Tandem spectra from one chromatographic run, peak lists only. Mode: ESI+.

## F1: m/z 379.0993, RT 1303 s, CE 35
ms2 <- data.frame(m_z = c(194.846, 196.042, 217.002, 244.959, 247.152, 263.230, 264.885, 271.949, 273.068, 275.994, 277.081, 290.727, 303.344, 305.322, 312.063, 315.157, 319.035, 321.059, 330.872, 332.188, 333.165, 334.019, 343.219, 360.314, 361.122),
  i = c(7, 9, 7, 5, 100, 5, 13, 23, 9, 34, 32, 6, 7, 15, 4, 9, 5, 4, 24, 11, 6, 6, 8, 17, 27))

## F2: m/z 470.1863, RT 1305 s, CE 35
ms2 <- data.frame(m_z = c(276.053, 335.985, 378.195, 424.101),
  i = c(10, 4, 19, 100))

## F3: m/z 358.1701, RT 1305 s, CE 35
ms2 <- data.frame(m_z = c(115.032, 209.059, 209.927, 257.969, 258.910, 259.896, 294.175, 294.964, 296.014, 313.150, 341.781),
  i = c(6, 7, 5, 7, 32, 27, 31, 100, 83, 10, 44))

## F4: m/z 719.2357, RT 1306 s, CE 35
ms2 <- data.frame(m_z = c(486.958, 586.445, 590.112, 629.443, 675.883),
  i = c(100, 66, 40, 95, 76))

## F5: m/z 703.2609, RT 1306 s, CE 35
ms2 <- data.frame(m_z = c(343.026, 363.068, 486.452, 526.225, 532.010, 573.336),
  i = c(31, 100, 8, 35, 75, 29))

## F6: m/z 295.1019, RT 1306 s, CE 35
ms2 <- data.frame(m_z = c(97.001, 108.990, 114.970, 127.110, 132.950, 145.032, 161.125, 169.053, 174.968, 181.199, 190.158, 191.135, 193.016, 198.887, 205.235, 214.228, 216.930, 223.064, 228.192, 229.233, 241.025, 249.082, 250.310, 254.905, 259.001, 271.264, 272.229, 277.046),
  i = c(36, 5, 98, 9, 39, 58, 8, 11, 18, 6, 45, 5, 4, 9, 73, 30, 7, 13, 100, 19, 41, 16, 32, 4, 98, 64, 9, 87))

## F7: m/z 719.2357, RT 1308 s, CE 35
ms2 <- data.frame(m_z = c(379.378, 395.134, 584.915, 586.979, 596.975),
  i = c(42, 78, 68, 18, 100))

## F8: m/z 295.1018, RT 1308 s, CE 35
ms2 <- data.frame(m_z = c(96.986, 114.992, 126.990, 132.898, 144.977, 161.019, 163.010, 169.036, 175.104, 190.071, 191.033, 205.129, 206.156, 214.124, 217.094, 219.984, 223.069, 228.234, 229.153, 241.062, 249.042, 250.202, 254.961, 258.953, 271.225, 272.182, 277.101),
  i = c(28, 78, 9, 38, 35, 4, 8, 7, 18, 51, 7, 70, 5, 29, 4, 5, 5, 100, 5, 38, 23, 36, 10, 77, 69, 6, 62))

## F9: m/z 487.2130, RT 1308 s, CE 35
ms2 <- data.frame(m_z = c(146.128, 147.145, 249.197, 270.986, 294.014, 295.251, 311.048, 329.281, 357.219, 358.429, 381.702, 383.069, 397.135, 425.307, 437.443, 441.208, 467.358, 469.007, 470.415),
  i = c(6, 100, 6, 7, 4, 21, 6, 4, 6, 11, 19, 29, 18, 18, 5, 28, 7, 45, 9))

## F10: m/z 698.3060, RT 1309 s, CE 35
ms2 <- data.frame(m_z = c(228.015, 360.231, 454.068, 480.103, 493.979, 529.995, 579.041),
  i = c(7, 49, 4, 6, 5, 100, 4))

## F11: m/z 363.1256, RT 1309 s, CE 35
ms2 <- data.frame(m_z = c(150.055, 212.055, 219.149, 229.086, 231.117, 233.132, 240.150, 245.283, 246.135, 247.284, 249.152, 251.275, 256.193, 271.167, 273.053, 275.106, 281.177, 281.815, 287.879, 289.067, 294.211, 299.352, 302.196, 303.194, 305.328, 315.181, 316.262, 317.219, 318.863, 326.766, 328.187, 333.145, 344.805, 345.812),
  i = c(10, 5, 5, 37, 100, 6, 4, 13, 6, 7, 10, 12, 9, 7, 63, 62, 33, 5, 6, 5, 8, 9, 5, 6, 4, 33, 20, 37, 7, 13, 16, 56, 82, 8))

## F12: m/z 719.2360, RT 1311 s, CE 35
ms2 <- data.frame(m_z = c(246.868, 395.011, 453.163, 557.270, 672.028, 700.968),
  i = c(13, 100, 12, 21, 16, 42))

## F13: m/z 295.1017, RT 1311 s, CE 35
ms2 <- data.frame(m_z = c(96.995, 115.001, 126.944, 132.975, 144.988, 146.009, 163.019, 168.963, 174.973, 184.144, 190.133, 191.084, 205.180, 211.075, 214.146, 216.982, 222.986, 228.240, 241.066, 249.151, 250.172, 251.219, 254.904, 258.975, 271.219, 272.105, 276.971),
  i = c(31, 71, 9, 37, 45, 4, 9, 6, 15, 7, 35, 7, 65, 5, 26, 7, 5, 98, 36, 22, 33, 6, 11, 100, 70, 6, 78))

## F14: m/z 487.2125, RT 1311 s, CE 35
ms2 <- data.frame(m_z = c(147.020, 213.061, 279.220, 355.270, 365.181, 395.340, 397.072, 420.793, 441.341, 442.917, 455.047, 478.107),
  i = c(100, 8, 13, 17, 21, 7, 64, 34, 11, 15, 8, 6))

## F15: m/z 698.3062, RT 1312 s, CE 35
ms2 <- data.frame(m_z = c(347.113, 360.320, 500.089, 501.130, 530.275),
  i = c(5, 29, 5, 4, 100))

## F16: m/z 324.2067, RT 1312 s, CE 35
ms2 <- data.frame(m_z = c(268.182),
  i = c(100))

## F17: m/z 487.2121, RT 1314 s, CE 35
ms2 <- data.frame(m_z = c(147.066, 230.971, 268.744, 279.238, 285.312, 363.253, 376.065, 381.404, 420.800, 441.025, 444.773, 468.983),
  i = c(100, 5, 11, 5, 5, 6, 4, 5, 34, 48, 6, 7))

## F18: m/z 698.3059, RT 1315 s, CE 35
ms2 <- data.frame(m_z = c(221.076, 282.170, 340.029, 360.239, 379.452, 491.911, 530.072, 538.283, 625.943, 688.111),
  i = c(9, 7, 10, 47, 13, 8, 100, 10, 8, 48))

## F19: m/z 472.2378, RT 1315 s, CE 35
ms2 <- data.frame(m_z = c(203.954, 236.222, 264.077, 301.962, 339.272, 339.951, 341.112, 368.051, 395.159, 395.801, 406.052, 426.249),
  i = c(6, 4, 33, 6, 4, 7, 10, 100, 21, 4, 11, 19))

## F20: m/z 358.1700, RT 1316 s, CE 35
ms2 <- data.frame(m_z = c(114.883, 127.115, 132.939, 163.008, 178.866, 179.996, 190.060, 197.992, 208.792, 228.129, 250.046, 256.073, 258.987, 259.923, 260.891, 271.089, 271.843, 276.777, 288.288, 289.111, 294.134, 294.884, 295.948, 297.073, 306.075, 306.821, 315.312, 316.303, 324.817, 337.160, 337.805, 340.334, 341.145, 341.754, 343.061),
  i = c(6, 4, 7, 5, 5, 7, 6, 4, 6, 5, 4, 19, 17, 12, 12, 36, 6, 7, 6, 14, 72, 53, 69, 36, 5, 9, 9, 12, 100, 24, 6, 7, 16, 45, 64))

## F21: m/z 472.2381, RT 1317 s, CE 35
ms2 <- data.frame(m_z = c(251.167, 258.252, 263.940, 324.105, 345.292, 365.238, 367.964, 368.879, 395.047, 406.008, 426.200, 455.095),
  i = c(6, 5, 55, 10, 5, 4, 100, 16, 18, 8, 13, 4))

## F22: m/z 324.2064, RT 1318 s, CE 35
ms2 <- data.frame(m_z = c(268.170),
  i = c(100))

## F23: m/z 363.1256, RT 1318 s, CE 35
ms2 <- data.frame(m_z = c(147.049, 150.197, 229.090, 230.105, 231.157, 231.972, 233.922, 245.211, 249.270, 252.896, 257.082, 260.908, 272.296, 273.225, 274.101, 275.210, 280.312, 281.077, 281.702, 282.328, 297.147, 305.038, 315.204, 316.006, 317.202, 327.141, 333.115, 335.752, 344.157, 345.053, 346.706),
  i = c(8, 15, 57, 13, 96, 6, 14, 11, 12, 7, 18, 5, 35, 58, 14, 20, 6, 27, 41, 14, 15, 4, 27, 17, 18, 18, 96, 16, 35, 100, 9))

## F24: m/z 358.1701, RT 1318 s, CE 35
ms2 <- data.frame(m_z = c(114.984, 127.103, 132.973, 144.925, 163.102, 180.017, 198.131, 208.867, 209.910, 256.146, 258.215, 258.848, 259.772, 260.845, 271.089, 271.831, 276.733, 289.039, 294.139, 294.976, 296.000, 297.113, 299.740, 306.750, 316.186, 324.770, 337.255, 340.302, 341.099, 341.962, 342.972),
  i = c(7, 5, 5, 7, 6, 8, 6, 6, 8, 10, 5, 17, 20, 13, 29, 15, 4, 13, 78, 44, 50, 27, 5, 10, 12, 100, 18, 10, 25, 52, 75))

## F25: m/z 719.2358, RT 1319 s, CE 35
ms2 <- data.frame(m_z = c(379.001, 396.071, 548.290, 586.166, 588.698, 630.221, 639.522),
  i = c(78, 42, 23, 48, 26, 79, 100))

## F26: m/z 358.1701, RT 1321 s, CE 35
ms2 <- data.frame(m_z = c(114.930, 208.946, 257.992, 258.778, 294.172, 294.921, 339.832, 340.781),
  i = c(6, 12, 6, 33, 13, 100, 4, 46))

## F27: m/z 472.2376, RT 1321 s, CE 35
ms2 <- data.frame(m_z = c(221.137, 221.865, 245.114, 252.134, 264.220, 295.052, 339.881, 340.860, 345.232, 345.907, 357.706, 368.080, 395.107, 406.134, 425.103, 426.093, 436.377, 450.742, 455.120),
  i = c(9, 4, 6, 7, 52, 7, 7, 7, 4, 6, 4, 100, 17, 7, 7, 22, 6, 6, 8))

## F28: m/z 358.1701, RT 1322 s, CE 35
ms2 <- data.frame(m_z = c(114.987, 126.946, 144.981, 162.950, 180.142, 198.128, 209.994, 250.125, 256.205, 258.767, 259.987, 260.922, 271.115, 271.922, 289.014, 294.136, 294.900, 296.033, 297.065, 306.763, 315.271, 324.883, 337.171, 340.229, 342.039, 342.829),
  i = c(8, 5, 6, 6, 6, 5, 4, 6, 14, 13, 16, 10, 37, 10, 15, 88, 39, 56, 35, 15, 13, 100, 20, 10, 17, 84))

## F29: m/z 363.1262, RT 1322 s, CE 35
ms2 <- data.frame(m_z = c(150.005, 191.186, 196.874, 201.166, 216.028, 218.228, 225.007, 231.164, 247.060, 249.210, 273.140, 275.094, 280.082, 281.166, 298.256, 312.303, 315.379, 317.195, 322.324, 333.157, 344.182, 345.170, 345.949),
  i = c(7, 5, 7, 5, 4, 5, 6, 100, 7, 9, 34, 52, 5, 29, 15, 9, 15, 32, 4, 59, 20, 34, 7))

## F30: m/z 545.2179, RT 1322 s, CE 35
ms2 <- data.frame(m_z = c(204.964, 244.205, 276.953, 318.985, 322.991, 337.280, 344.926, 358.113, 383.044, 397.317, 407.231, 413.199, 425.366, 453.311, 460.807, 485.330, 499.131, 526.915, 527.518, 528.465),
  i = c(16, 17, 45, 37, 45, 56, 7, 19, 32, 100, 24, 86, 13, 11, 12, 11, 30, 51, 26, 15))

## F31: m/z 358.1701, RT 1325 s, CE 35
ms2 <- data.frame(m_z = c(114.993, 208.834, 258.763, 294.280, 294.984, 339.880, 340.761),
  i = c(8, 14, 40, 20, 100, 7, 47))

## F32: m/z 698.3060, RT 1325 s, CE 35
ms2 <- data.frame(m_z = c(475.492, 506.365, 520.028, 679.562),
  i = c(100, 85, 65, 89))

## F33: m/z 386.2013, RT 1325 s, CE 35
ms2 <- data.frame(m_z = c(115.002, 132.975, 163.141, 207.009, 209.245, 222.957, 239.258, 240.061, 241.751, 254.209, 258.081, 258.843, 264.093, 266.306, 281.282, 284.310, 292.994, 295.060, 305.205, 319.709, 324.146, 329.394, 333.230, 340.393, 341.146, 342.028, 355.687, 368.205, 369.106, 376.719),
  i = c(42, 4, 14, 6, 10, 4, 9, 10, 4, 24, 12, 33, 13, 11, 11, 15, 11, 100, 16, 6, 14, 7, 7, 67, 17, 9, 13, 49, 15, 22))

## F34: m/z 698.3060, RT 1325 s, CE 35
ms2 <- data.frame(m_z = c(279.349, 486.437, 495.286, 499.000, 529.014, 608.977, 653.015),
  i = c(22, 100, 33, 20, 75, 41, 40))

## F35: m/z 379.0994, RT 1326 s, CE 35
ms2 <- data.frame(m_z = c(195.006, 197.214, 226.140, 247.085, 264.948, 303.171, 305.376, 314.109, 319.139, 320.989, 332.197, 341.126, 343.272, 359.940, 361.335, 369.276),
  i = c(9, 9, 5, 100, 8, 5, 9, 6, 5, 9, 8, 9, 4, 11, 26, 8))

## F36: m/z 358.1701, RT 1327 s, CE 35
ms2 <- data.frame(m_z = c(114.957, 208.877, 257.841, 258.800, 294.878, 340.059, 340.848),
  i = c(7, 11, 4, 32, 100, 7, 37))

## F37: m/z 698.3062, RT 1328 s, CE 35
ms2 <- data.frame(m_z = c(475.502, 523.227, 550.251, 567.242, 574.445, 597.396, 652.377),
  i = c(19, 83, 100, 91, 52, 25, 64))

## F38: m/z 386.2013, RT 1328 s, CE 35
ms2 <- data.frame(m_z = c(114.859, 132.822, 164.215, 259.158, 264.219, 267.200, 277.214, 281.742, 294.971, 297.227, 300.004, 312.984, 326.161, 327.221, 337.307, 340.420, 345.340, 356.093, 367.848, 368.704, 371.149),
  i = c(13, 7, 8, 25, 8, 10, 5, 5, 100, 5, 5, 10, 11, 7, 4, 11, 9, 14, 27, 9, 5))

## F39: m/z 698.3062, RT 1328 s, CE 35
ms2 <- data.frame(m_z = c(478.106, 487.333, 525.350, 536.950, 579.315, 611.077, 653.833, 654.832, 666.525),
  i = c(26, 100, 51, 32, 14, 17, 39, 13, 65))

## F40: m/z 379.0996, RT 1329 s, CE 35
ms2 <- data.frame(m_z = c(197.032, 200.958, 231.002, 247.105, 264.723, 289.096, 291.178, 313.066, 313.708, 321.254, 332.317, 333.142, 334.065, 335.218, 338.257, 343.145, 360.035, 361.182, 362.099, 369.307, 370.202),
  i = c(6, 6, 6, 100, 7, 18, 9, 7, 16, 14, 6, 26, 19, 5, 6, 21, 6, 44, 16, 11, 14))

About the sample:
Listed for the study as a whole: Petroselinum crispum, blank sample
Instrument: LTQ-FT (Thermo Fisher Scientific)
Sample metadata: organism: Petroselinum crispum; cultivar: Paramount; tissue: root; treatment: cultivation shelf grown, 34S labeled
Title: LC-MS analysis of parsley
